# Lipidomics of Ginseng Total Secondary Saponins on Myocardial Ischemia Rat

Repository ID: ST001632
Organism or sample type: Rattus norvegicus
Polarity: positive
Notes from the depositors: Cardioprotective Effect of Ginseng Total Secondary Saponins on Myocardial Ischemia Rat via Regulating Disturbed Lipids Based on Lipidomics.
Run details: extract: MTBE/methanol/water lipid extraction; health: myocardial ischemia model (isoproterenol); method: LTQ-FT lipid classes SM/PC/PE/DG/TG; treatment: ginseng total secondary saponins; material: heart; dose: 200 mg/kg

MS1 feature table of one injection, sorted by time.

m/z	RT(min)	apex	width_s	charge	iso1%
809.621	3.39	5.9e3	8	-	-
927.661	3.47	6.6e3	9	-	-
702.497	3.64	1.1e3	7	-	-
793.600	3.73	1.0e3	7	-	-
815.582	3.78	1.8e3	4	-	-
696.537	4.06	9.7e2	7	-	-
696.536	4.35	2.1e3	8	-	-
447.293	4.42	3.0e3	5	-	-
442.337	4.42	1.8e3	5	-	-
702.496	4.80	2.7e3	5	-	-
407.240	4.82	3.3e3	4	-	-
927.662	4.82	1.7e3	23	-	-
500.379	4.84	6.2e3	5	-	-
505.335	4.88	1.8e3	5	-	-
809.620	5.08	1.3e3	16	-	-
503.049	5.11	1.2e3	11	-	-
558.421	5.24	3.9e3	7	-	-
406.353	5.62	3.8e3	7	-	-
616.463	5.64	5.7e3	8	1	27
752.249	5.70	2.5e3	14	-	-
793.598	5.99	1.8e3	13	-	-
674.504	6.08	4.9e3	8	-	-
489.214	6.08	1.7e3	8	-	-
426.321	6.22	3.5e3	4	-	-
402.321	6.37	6.1e3	4	-	-
667.103	6.37	4.6e3	6	-	-
927.661	6.37	3.5e3	11	-	-
732.546	6.53	4.1e3	8	1	39
792.563	6.57	1.1e3	11	-	-
707.254	6.59	1.5e3	8	-	-
685.272	6.60	3.9e3	20	-	-
680.316	6.62	5.5e3	15	-	-
590.237	6.62	2.1e3	12	-	-
696.537	6.66	3.3e3	30	-	-
669.214	6.69	2.5e3	17	-	-
928.664	6.73	3.5e3	25	-	-
647.233	6.76	6.5e3	18	-	-
428.337	6.82	3.0e3	9	-	-
476.277	6.90	5.0e3	5	-	-
641.266	6.97	4.5e3	5	-	-
524.277	7.04	6.4e3	14	-	-
809.622	7.09	6.1e3	14	-	-
696.536	7.09	4.4e3	19	-	-
604.272	7.20	3.1e3	6	-	-
664.345	7.25	5.4e3	5	-	-
522.282	7.28	2.9e3	7	-	-
793.598	7.30	4.1e3	29	-	-
927.662	7.32	6.4e3	23	-	-
452.277	7.33	5.6e3	6	-	-
605.285	7.33	4.6e3	7	-	-
480.318	8.23	5.9e3	7	-	-
642.212	8.65	6.9e3	13	-	-
646.214	8.95	5.0e3	11	-	-
927.661	8.97	6.2e3	11	-	-
809.621	8.99	6.1e3	8	-	-
539.352	9.44	5.1e3	11	-	-
713.197	9.47	5.1e3	25	-	-
928.666	9.47	4.1e3	16	-	-
816.584	9.47	3.1e3	8	-	-
503.355	9.52	2.8e3	5	-	-
482.324	9.56	6.0e3	8	-	-
827.438	9.57	3.0e3	14	-	-
645.212	9.72	5.7e3	7	-	-
696.537	9.83	5.1e3	28	-	-
456.405	9.85	3.8e3	10	-	-
602.236	9.88	6.7e3	8	-	-
815.336	9.98	6.6e3	6	-	-
816.584	10.08	2.6e3	15	-	-
590.236	10.18	2.7e3	13	-	-
536.371	10.20	5.0e3	7	-	-
705.268	10.20	3.3e3	15	-	-
514.446	10.25	3.3e3	8	-	-
827.438	10.26	3.6e3	7	-	-
927.661	10.38	7.0e3	8	1	61
809.622	10.51	2.9e3	6	-	-
696.538	10.51	2.8e3	8	-	-
420.259	10.54	4.3e3	14	-	-
413.266	10.58	7.0e3	14	-	-
696.536	10.74	4.6e3	13	-	-
969.486	10.77	6.1e3	10	-	-
589.428	10.80	4.3e3	4	-	-
793.599	10.88	5.5e3	17	-	-
816.639	10.90	4.6e3	4	-	-
809.622	10.94	5.9e3	21	-	-
495.405	10.98	7.1e3	7	-	-
401.771	11.01	6.6e3	7	-	-
804.515	11.02	6.0e3	7	-	-
413.258	11.04	6.0e3	10	-	-
803.493	11.09	4.0e3	9	-	-
538.482	11.35	5.2e3	4	-	-
810.625	14.26	6.9e3	8	-	-
840.708	14.26	6.9e3	12	-	-
814.689	14.26	3.9e3	8	-	-
738.660	14.43	7.1e3	6	-	-
880.831	14.65	6.8e3	7	-	-
869.757	16.76	5.6e3	6	-	-
429.240	16.85	6.3e3	13	-	-
912.836	16.87	7.1e3	5	-	-
906.683	17.15	7.2e3	6	-	-
876.801	17.27	6.8e3	15	-	-
